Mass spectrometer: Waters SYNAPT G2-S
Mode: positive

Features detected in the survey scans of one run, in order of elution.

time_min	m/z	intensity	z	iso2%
13.38	203.179	4.4e3	-	-
13.44	736.488	7.6e3	-	-
13.44	836.532	7.0e3	-	-
13.44	818.522	6.2e3	-	-
13.44	770.514	5.1e3	-	-
13.44	840.487	4.9e3	-	-
13.44	161.132	4.6e3	-	-
13.44	658.401	3.8e3	-	-
13.44	123.117	2.7e3	-	-
13.44	773.589	2.1e3	-	-
13.58	818.533	3.3e3	-	-
13.58	759.948	1.7e3	-	-
13.65	724.449	6.5e3	-	-
13.73	698.432	9.2e3	-	-
13.73	480.379	9.2e3	-	-
13.73	748.491	8.7e3	1	-
13.73	834.489	8.4e3	-	-
13.73	810.513	7.0e3	1	-
13.73	575.501	6.7e3	-	-
13.73	791.466	5.5e3	-	-
13.73	759.525	5.2e3	-	-
13.73	676.450	5.1e3	-	-
13.73	794.570	4.8e3	-	-
13.73	818.586	4.3e3	-	-
13.73	847.531	4.1e3	-	-
13.73	816.570	4.0e3	-	-
13.73	745.473	4.0e3	-	-
13.73	591.216	3.9e3	-	-
13.73	791.538	3.8e3	-	-
13.73	835.510	3.6e3	-	-
13.73	770.562	3.4e3	-	-
13.73	742.531	3.0e3	-	-
13.73	601.516	2.8e3	-	-
13.73	759.643	2.5e3	-	-
13.79	824.520	7.0e3	-	-
13.79	175.148	5.9e3	-	-
13.79	576.398	4.1e3	-	-
13.88	415.156	7.5e3	1	-
13.88	825.574	5.9e3	-	-
13.88	297.078	4.1e3	-	-
